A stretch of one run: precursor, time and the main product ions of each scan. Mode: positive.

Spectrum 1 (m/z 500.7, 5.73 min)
# m/z	相対強度 [%]
389.5	25
403.5	31
407.5	31
417.5	21
421.5	20
421.6	49
431.6	30
431.6	22
435.6	39
439.6	28
449.6	19
449.6	80
449.6	30
466.6	21
467.6	41
467.6	100
467.7	31
485.6	38

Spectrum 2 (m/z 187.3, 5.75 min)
# m/z	相対強度 [%]
67.1	15
79.1	17
81.2	100
85.1	15
88.1	31
95.2	18
99.2	23
109.2	72
123.2	19
127.2	61
137.2	56
141.2	33
146.2	49
173.5	59
187.2	16
187.3	20
187.3	21
187.3	48

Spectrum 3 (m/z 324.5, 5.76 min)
# m/z	相対強度 [%]
115.2	6
201.3	6
256.4	7
261.4	6
289.4	6
292.4	12
306.4	6
306.4	10
306.5	6
307.4	7
324.4	18
324.5	21
324.5	25
324.5	17
324.5	100
324.6	22

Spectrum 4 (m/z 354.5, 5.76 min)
# m/z	相対強度 [%]
189.3	25
231.3	31
259.4	31
273.4	27
277.4	23
291.4	33
319.4	46
319.5	31
322.4	24
336.5	30
337.5	65
338.5	22
354.5	58
354.5	98
354.6	100
354.6	26

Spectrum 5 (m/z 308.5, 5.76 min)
# m/z	相対強度 [%]
103.1	100
113.1	19
136.2	33
137.2	20
163.2	31
232.3	26
236.4	19
250.4	26
250.4	23
264.4	21
275.4	32
278.4	33
278.4	44
278.5	38
279.4	19
292.4	37
292.4	27
293.4	40

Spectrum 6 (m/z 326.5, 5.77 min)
# m/z	相対強度 [%]
74.1	17
95.2	25
161.3	23
175.3	22
193.3	15
202.3	15
203.3	30
248.4	20
262.3	11
266.4	15
280.4	46
294.4	17
308.4	16
309.4	18
326.4	18
326.5	100
326.5	19
326.6	33

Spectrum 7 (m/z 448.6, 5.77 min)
# m/z	相対強度 [%]
173.5	13
177.2	19
335.4	16
349.5	13
353.5	14
363.5	14
367.5	18
377.5	17
381.5	18
385.5	14
395.5	34
413.6	38
431.6	22
431.6	23
448.6	19
448.6	76
448.7	100
448.7	43

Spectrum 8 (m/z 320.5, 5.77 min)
# m/z	相対強度 [%]
215.3	3
260.5	11
261.4	3
288.5	4
289.4	31
302.5	4
303.4	3
320.5	100

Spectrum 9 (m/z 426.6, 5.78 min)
# m/z	相対強度 [%]
285.4	26
303.4	22
331.4	13
331.4	26
345.5	49
359.5	26
363.5	42
373.5	58
391.5	27
391.5	100
392.5	23
409.5	27
409.6	100
410.6	29
426.6	32
426.6	58
426.6	87
426.7	20

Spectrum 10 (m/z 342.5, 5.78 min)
# m/z	相対強度 [%]
163.2	36
219.3	31
247.3	39
261.4	47
265.4	42
279.4	54
289.4	40
293.4	31
307.4	79
310.4	28
325.5	90
342.5	45
342.5	34
342.5	29
342.5	100
342.6	42

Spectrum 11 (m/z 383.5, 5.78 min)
# m/z	相対強度 [%]
103.1	22
243.3	24
259.4	25
261.4	24
275.4	32
289.4	25
303.4	32
305.4	23
321.5	42
331.4	41
349.5	100
352.5	24
366.5	44
366.5	57
367.5	80
383.4	27
383.6	54
383.6	79

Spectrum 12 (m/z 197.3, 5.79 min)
# m/z	相対強度 [%]
55.1	46
79.1	35
81.1	5
81.2	23
91.1	10
93.2	7
95.1	15
95.2	16
105.2	20
107.2	22
109.2	33
123.2	42
133.2	21
137.2	62
151.2	100
169.3	52
179.2	25
197.3	9

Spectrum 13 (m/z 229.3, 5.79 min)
# m/z	相対強度 [%]
55.1	15
79.1	15
81.2	6
95.1	4
95.2	7
105.2	18
107.2	11
109.2	15
115.2	5
123.2	28
133.2	10
137.2	30
151.2	82
169.3	100
179.2	22
197.3	24

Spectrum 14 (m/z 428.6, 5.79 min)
# m/z	相対強度 [%]
99.1	39
101.2	100
129.2	35
143.2	23
173.2	30
333.4	24
333.5	21
347.5	28
347.5	36
365.5	31
375.5	43
393.5	60
393.5	68
411.5	36
411.6	37
428.6	22
428.6	23
428.7	13

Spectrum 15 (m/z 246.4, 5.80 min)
# m/z	相対強度 [%]
55.1	4
79.1	6
105.2	7
107.2	6
123.2	15
133.2	4
137.2	18
151.2	52
169.3	100
179.2	17
197.3	65
215.3	19
229.3	5
246.4	7
246.4	14

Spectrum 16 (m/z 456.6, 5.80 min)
# m/z	相対強度 [%]
343.5	30
357.5	27
361.5	29
375.5	42
389.5	27
393.5	21
393.5	24
403.5	55
403.6	22
407.5	10
407.5	26
421.5	30
421.6	100
421.6	23
422.6	25
439.6	57
456.6	36
456.7	18

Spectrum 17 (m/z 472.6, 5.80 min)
# m/z	相対強度 [%]
359.5	28
373.5	25
373.5	23
377.5	34
391.5	40
401.6	26
405.5	34
409.6	38
419.5	62
419.6	45
423.5	28
437.6	100
437.6	61
438.6	31
455.6	53
472.6	24
472.7	27
472.7	12

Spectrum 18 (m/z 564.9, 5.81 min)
# m/z	相対強度 [%]
87.1	13
89.1	100
90.2	5
131.2	5
133.2	88
134.2	5
177.3	24
221.4	6
547.9	54
548.9	25
564.9	24

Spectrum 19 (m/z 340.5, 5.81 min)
# m/z	相対強度 [%]
80.1	24
88.1	20
95.2	14
140.2	15
161.3	9
166.3	13
177.3	6
182.2	5
202.3	14
205.3	9
208.2	5
220.4	10
234.4	8
262.4	12
280.4	87
281.4	12
294.5	9
340.5	100

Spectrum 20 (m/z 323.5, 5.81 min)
# m/z	相対強度 [%]
84.1	23
120.2	100
121.2	8
121.2	6
131.2	4
144.2	8
163.2	4
180.3	70
181.3	5
186.3	5
246.4	7
306.4	9
323.5	18
323.5	5

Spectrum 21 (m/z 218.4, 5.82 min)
# m/z	相対強度 [%]
95.2	17
97.2	36
113.2	18
115.2	9
143.2	5
155.3	100
173.2	7
201.1	15
201.3	12
218.3	14
218.4	6
218.4	23

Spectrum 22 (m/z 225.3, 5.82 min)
# m/z	相対強度 [%]
81.1	6
85.1	5
91.1	8
95.1	8
105.2	8
107.2	29
109.2	25
119.2	12
137.2	9
147.2	18
153.2	27
161.3	13
165.3	100
179.3	15
189.3	11
207.3	22
225.3	17
225.4	17

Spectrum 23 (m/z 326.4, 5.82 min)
# m/z	相対強度 [%]
74.1	11
95.2	17
99.1	8
175.3	20
203.3	21
248.4	18
266.4	20
280.4	32
291.4	23
294.4	25
294.4	20
308.4	19
308.5	22
309.4	26
326.4	21
326.5	100
326.5	42
326.6	37

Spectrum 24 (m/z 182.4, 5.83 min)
# m/z	相対強度 [%]
55.1	13
83.2	19
95.2	4
100.2	16
114.1	4
124.2	6
140.2	1
141.2	1
182.3	3
182.3	3
182.4	100

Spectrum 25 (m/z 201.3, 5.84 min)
# m/z	相対強度 [%]
69.1	12
81.2	11
92.1	11
95.2	35
97.2	68
113.2	28
115.2	35
119.2	12
123.2	23
137.2	11
143.2	14
151.2	17
155.3	60
173.1	23
201.1	100
201.3	16
201.3	34
201.3	26

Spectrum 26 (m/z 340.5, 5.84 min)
# m/z	相対強度 [%]
80.1	17
88.1	22
95.2	11
140.2	11
161.3	7
166.3	10
182.2	5
202.3	11
203.3	6
205.3	7
208.2	5
220.4	8
234.4	7
262.4	11
280.4	73
281.4	6
294.5	6
340.5	100

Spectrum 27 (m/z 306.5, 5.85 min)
# m/z	相対強度 [%]
105.1	4
137.2	6
149.2	34
159.2	4
166.3	12
173.5	8
206.3	38
229.3	4
262.4	4
275.4	5
275.4	6
288.4	4
306.4	13
306.5	4
306.5	28
306.5	100
306.5	28

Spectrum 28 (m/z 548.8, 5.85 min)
# m/z	相対強度 [%]
87.1	10
89.1	14
103.1	100
103.2	7
104.1	6
133.2	10
147.2	13
173.5	14
235.4	11
449.6	7
481.6	7
495.6	8
513.7	8
531.7	11
531.8	10
548.8	23
548.8	7
548.8	12

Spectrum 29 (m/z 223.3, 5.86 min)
# m/z	相対強度 [%]
55.1	6
93.2	6
107.2	10
107.2	9
114.1	8
117.2	6
121.2	26
135.2	34
149.2	100
163.2	31
181.3	8
191.3	8
205.3	6
223.3	6
223.3	18
223.3	6
223.4	6
223.4	6

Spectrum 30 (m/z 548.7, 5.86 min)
# m/z	相対強度 [%]
87.1	9
89.1	9
103.1	100
103.2	7
133.2	10
147.2	15
173.5	11
191.3	8
235.4	8
513.7	6
517.7	7
530.7	6
531.7	8
531.7	11
531.8	16
532.7	6
548.8	13
548.8	27

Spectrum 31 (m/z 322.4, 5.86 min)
# m/z	相対強度 [%]
84.1	20
120.2	100
121.2	8
144.2	7
163.2	5
180.3	75
246.4	8
281.4	6
290.4	9
290.4	7
304.5	8
306.4	9
322.4	20
322.5	36
322.5	93
322.6	31

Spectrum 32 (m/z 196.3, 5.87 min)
# m/z	相対強度 [%]
55.1	10
73.0	31
91.0	19
93.2	9
110.2	28
114.1	100
132.1	20
136.2	27
140.2	54
150.2	11
154.2	26
164.2	10
178.3	53
182.2	24
196.3	21
196.3	17
196.3	17
196.3	70

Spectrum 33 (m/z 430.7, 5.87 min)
# m/z	相対強度 [%]
103.1	49
103.2	7
117.2	100
147.2	6
161.2	13
173.5	6
317.4	6
335.4	6
349.5	7
363.5	5
367.5	7
377.5	9
377.5	8
395.5	20
395.6	11
413.6	11
413.6	11
430.7	24

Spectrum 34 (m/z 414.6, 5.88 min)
# m/z	相対強度 [%]
273.4	24
301.4	25
315.4	31
319.4	10
319.4	31
333.5	42
347.5	32
351.5	39
361.5	53
365.4	14
365.5	22
379.5	35
379.5	100
379.6	23
380.5	24
397.5	22
397.5	78
414.6	31

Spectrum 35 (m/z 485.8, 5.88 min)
# m/z	相対強度 [%]
114.2	7
242.4	9
259.5	8
372.7	16
373.5	7
405.5	6
405.6	9
415.5	6
419.5	7
433.5	7
433.6	15
433.6	6
451.6	12
451.6	22
469.6	8
469.6	12
485.7	8
485.9	100

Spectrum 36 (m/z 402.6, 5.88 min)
# m/z	相対強度 [%]
155.2	68
213.3	34
231.3	92
289.4	31
307.4	42
321.4	28
321.5	41
335.4	29
339.4	29
339.5	37
349.5	59
353.4	20
367.5	55
367.5	100
385.5	31
385.5	70
402.6	67
402.7	19

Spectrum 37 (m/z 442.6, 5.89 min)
# m/z	相対強度 [%]
301.4	20
329.4	25
333.5	20
347.5	36
361.5	49
375.5	30
379.5	42
389.5	50
389.5	37
393.5	29
407.5	11
407.5	100
407.6	43
408.5	21
425.6	67
425.6	27
442.6	44
442.7	22

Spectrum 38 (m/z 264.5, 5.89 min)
# m/z	相対強度 [%]
58.1	9
69.1	4
91.1	66
129.2	3
172.3	30
204.3	3
232.3	3
232.4	4
233.4	5
264.4	16
264.4	10
264.5	100
264.5	3

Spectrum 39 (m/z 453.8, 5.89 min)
# m/z	相対強度 [%]
100.2	10
182.3	3
209.4	17
210.4	16
226.4	6
326.6	5
336.6	6
373.5	3
401.6	3
419.5	6
419.6	4
435.8	25
436.6	4
436.8	6
437.6	5
453.6	5
453.7	4
453.8	100

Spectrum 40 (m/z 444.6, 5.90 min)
# m/z	相対強度 [%]
303.4	20
331.4	26
345.5	27
349.5	26
359.5	19
363.5	38
377.5	13
377.5	33
381.5	25
391.5	60
391.6	19
395.5	19
409.5	32
409.6	100
409.6	22
427.6	46
444.6	29
444.7	33

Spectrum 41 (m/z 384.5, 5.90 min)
# m/z	相対強度 [%]
261.4	27
285.4	28
289.4	30
303.4	50
307.4	24
321.5	46
331.4	48
331.5	23
335.4	24
349.5	100
349.5	32
366.5	23
367.5	91
384.5	24
384.5	54
384.6	58

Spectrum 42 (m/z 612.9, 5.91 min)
# m/z	相対強度 [%]
110.2	4
124.2	13
125.2	14
142.2	25
184.3	100
185.3	10
216.3	9

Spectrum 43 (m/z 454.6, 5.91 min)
# m/z	相対強度 [%]
209.4	8
373.5	12
373.5	9
387.5	8
391.5	13
401.5	12
401.6	15
405.5	11
419.5	29
419.6	21
436.6	9
436.8	26
437.6	26
437.6	14
454.6	20
454.7	20
454.7	9
454.8	100

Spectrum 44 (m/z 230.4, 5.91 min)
# m/z	相対強度 [%]
85.1	5
107.2	6
112.2	11
130.3	14
135.2	6
149.2	22
167.3	5
174.3	32
177.3	26
195.3	100
213.3	22
230.4	4
230.4	8
230.4	12
230.4	7

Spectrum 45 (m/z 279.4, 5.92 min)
# m/z	相対強度 [%]
72.2	90
120.2	86
122.2	8
149.2	15
173.5	8
178.3	10
180.3	100
201.2	9
219.3	30
234.3	12
247.4	8
248.3	7
261.4	8
262.4	18
279.4	74
279.4	83
279.4	18
279.5	18

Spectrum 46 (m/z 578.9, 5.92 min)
# m/z	相対強度 [%]
87.1	20
89.1	71
103.1	100
131.2	15
133.2	59
146.8	9
146.9	9
147.2	18
177.3	23
235.4	9
561.7	12
561.8	11
561.9	46
562.9	22
578.8	23
578.8	17
578.9	11
578.9	34

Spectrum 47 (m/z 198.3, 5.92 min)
# m/z	相対強度 [%]
95.2	11
110.2	6
138.2	71
139.2	10
157.3	4
166.3	100
167.2	5
198.3	8
198.3	6

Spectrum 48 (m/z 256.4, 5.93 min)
# m/z	相対強度 [%]
58.1	10
93.2	12
107.2	8
124.2	7
155.2	7
179.2	8
182.3	8
196.3	14
224.3	12
238.3	8
238.4	10
256.4	7
256.4	9
256.4	11
256.4	100
256.5	7

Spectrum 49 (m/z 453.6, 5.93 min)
# m/z	相対強度 [%]
100.2	6
209.4	15
210.4	13
336.6	7
401.5	6
401.6	5
404.5	5
418.6	6
419.5	13
419.6	9
421.6	5
435.8	24
436.6	9
437.6	11
437.6	5
453.6	15
453.7	11
453.8	100

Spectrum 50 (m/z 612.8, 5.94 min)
# m/z	相対強度 [%]
110.2	9
111.2	5
124.2	14
125.2	13
128.2	14
142.2	25
170.2	55
171.3	5
173.5	5
184.3	100
185.3	12
202.3	7
216.3	9

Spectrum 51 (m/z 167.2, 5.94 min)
# m/z	相対強度 [%]
67.1	20
69.1	32
71.1	14
79.1	24
81.2	72
85.2	13
95.1	79
95.2	24
105.2	15
109.1	13
109.2	76
113.1	10
123.2	44
128.2	25
137.2	21
141.2	23
151.2	13
155.2	100

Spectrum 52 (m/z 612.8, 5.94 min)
# m/z	相対強度 [%]
110.2	9
111.2	9
124.2	14
125.2	13
128.2	17
142.2	27
170.2	74
171.3	8
184.3	100
185.3	12
202.3	10
216.3	10
559.7	4
612.8	6

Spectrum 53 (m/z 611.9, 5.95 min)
# m/z	相対強度 [%]
110.2	11
111.2	8
124.2	13
125.2	14
128.2	17
142.2	26
170.2	100
184.3	95
201.3	5
202.3	14
216.3	8
611.8	5

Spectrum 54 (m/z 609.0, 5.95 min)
# m/z	相対強度 [%]
87.1	14
89.1	100
131.2	5
133.2	79
134.2	5
173.5	5
175.3	5
177.3	26
221.4	6
591.9	56
592.9	18
609.0	30

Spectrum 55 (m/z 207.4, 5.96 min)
# m/z	相対強度 [%]
57.1	6
59.1	27
73.1	100
109.2	5
179.3	11
207.3	8

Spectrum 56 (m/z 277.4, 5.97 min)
# m/z	相対強度 [%]
56.1	31
104.2	51
146.3	32
160.2	89
171.3	20
203.3	100
210.3	32
217.3	26
217.3	18
231.3	21
245.3	35
259.3	11
259.4	31
259.4	27
277.4	96
277.4	71
277.5	53

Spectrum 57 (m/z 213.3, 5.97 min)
# m/z	相対強度 [%]
79.1	7
83.1	7
91.1	7
93.2	9
95.1	20
107.2	26
117.2	16
121.2	7
131.2	27
135.2	6
149.2	38
159.2	34
167.3	7
177.3	100
195.3	24
213.3	19

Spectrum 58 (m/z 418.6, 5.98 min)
# m/z	相対強度 [%]
173.5	21
201.3	23
277.4	20
291.4	18
305.4	23
323.4	26
337.5	32
351.5	31
355.5	26
365.5	40
369.5	27
383.5	64
383.5	17
401.5	28
418.6	26
418.6	100
418.7	61

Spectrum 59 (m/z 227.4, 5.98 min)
# m/z	相対強度 [%]
71.1	22
95.1	53
99.1	79
105.2	18
107.2	17
109.2	14
121.2	14
131.2	20
133.2	16
135.2	5
145.2	19
149.2	78
151.2	7
163.3	15
167.2	26
173.3	23
191.3	100
209.3	39

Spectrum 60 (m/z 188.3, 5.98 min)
# m/z	相対強度 [%]
55.1	9
55.1	51
69.1	30
83.2	100
86.2	8
93.2	15
95.2	6
110.2	10
111.2	59
121.2	7
128.2	29
138.2	11
139.2	71
156.3	81
157.2	19
173.5	11
174.3	36

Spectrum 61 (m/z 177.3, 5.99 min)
# m/z	相対強度 [%]
55.1	6
79.1	14
83.1	9
91.1	20
93.2	17
95.1	38
105.2	12
107.2	16
115.2	5
117.2	31
121.2	5
131.2	34
135.2	13
149.2	35
159.2	47
177.2	4
177.3	100
177.3	5

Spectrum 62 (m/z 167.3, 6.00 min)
# m/z	相対強度 [%]
55.1	8
79.1	24
81.2	22
91.1	8
93.2	18
95.1	9
105.2	13
107.2	32
107.2	100
109.2	52
121.2	5
121.2	29
125.2	6
131.2	8
149.2	51
167.2	6
167.3	62

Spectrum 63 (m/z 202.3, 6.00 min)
# m/z	相対強度 [%]
81.2	7
93.2	7
105.2	4
107.2	41
109.2	17
121.2	20
139.2	6
149.2	40
161.2	7
167.3	100
185.3	13
202.3	6
202.4	6

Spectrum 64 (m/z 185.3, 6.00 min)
# m/z	相対強度 [%]
67.1	16
79.1	57
81.2	30
83.1	19
93.2	24
97.2	19
105.2	11
107.2	20
107.2	100
109.2	52
111.2	36
121.2	45
125.2	27
135.2	39
139.2	11
149.2	68
153.2	16
167.3	73

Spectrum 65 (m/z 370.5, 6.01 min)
# m/z	相対強度 [%]
127.1	4
159.2	8
247.3	8
268.4	8
275.4	8
275.4	6
289.4	9
289.4	7
293.4	7
307.4	10
317.5	9
335.4	17
335.5	15
353.5	16
353.5	9
370.5	100
370.6	11

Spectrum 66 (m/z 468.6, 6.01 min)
# m/z	相対強度 [%]
173.5	20
369.5	21
373.5	26
387.5	35
401.5	23
405.6	28
415.6	40
415.6	28
419.6	27
433.5	20
433.6	81
433.6	34
434.6	26
451.6	58
452.6	21
468.7	31
468.7	100
468.7	27

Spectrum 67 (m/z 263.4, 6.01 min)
# m/z	相対強度 [%]
81.2	3
96.2	5
109.2	2
110.2	5
124.2	4
152.2	17
201.3	4
203.3	2
204.3	4
219.4	3
231.3	3
231.4	7
245.4	3
263.4	3
263.4	100
263.4	17

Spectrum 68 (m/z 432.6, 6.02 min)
# m/z	相対強度 [%]
291.4	25
319.4	44
333.5	25
337.5	43
347.5	28
351.5	54
361.5	26
365.5	30
369.5	24
379.5	67
383.5	24
397.5	44
397.5	98
415.6	44
432.6	24
432.6	59
432.7	100
432.7	26

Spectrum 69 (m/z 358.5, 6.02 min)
# m/z	相対強度 [%]
127.2	20
178.2	13
179.2	32
217.3	15
231.3	7
263.4	22
277.4	22
277.4	20
281.4	15
291.4	15
295.4	23
305.4	77
309.4	16
323.4	42
323.5	36
341.5	32
358.6	65
358.6	100

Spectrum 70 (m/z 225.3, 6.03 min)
# m/z	相対強度 [%]
81.1	5
95.1	36
105.2	8
107.2	100
109.2	7
111.2	6
119.2	9
123.2	4
147.2	7
151.2	71
161.3	11
165.3	10
167.2	60
179.3	16
207.3	10
225.3	7
225.4	5

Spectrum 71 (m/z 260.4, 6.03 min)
# m/z	相対強度 [%]
86.2	8
95.1	34
97.2	8
107.2	29
151.2	100
153.2	15
165.3	6
167.2	70
179.3	9
185.3	13
211.3	25
225.3	31
228.3	12
260.4	7
260.4	25
260.5	42

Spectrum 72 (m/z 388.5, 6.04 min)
# m/z	相対強度 [%]
247.3	28
275.4	35
293.4	41
307.4	50
311.4	25
321.4	37
325.5	54
335.4	36
335.5	36
339.4	32
353.5	90
353.5	37
371.5	36
388.6	25
388.6	89
388.6	100

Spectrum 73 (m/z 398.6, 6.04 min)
# m/z	相対強度 [%]
289.4	27
299.4	26
303.4	32
317.4	25
317.5	53
331.4	16
335.4	36
335.5	37
345.5	53
349.4	25
363.5	48
363.5	100
380.5	26
381.5	57
381.5	86
398.5	45
398.6	42

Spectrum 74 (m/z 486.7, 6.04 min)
# m/z	相対強度 [%]
327.6	41
375.5	44
375.5	44
389.5	39
393.5	47
407.5	58
417.6	39
421.5	51
421.6	43
435.6	44
435.6	90
439.6	43
453.6	100
453.6	97
453.7	22
454.6	51
471.6	40

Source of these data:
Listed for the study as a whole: Synechococcus, environmental samples
Instrument: Orbitrap ID-X
This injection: method: Orbitrap ID-X, positive mode, MS2; extract: PPL solid-phase extraction
Study: DOM Interlab-LCMS 2021 - lab13
MassIVE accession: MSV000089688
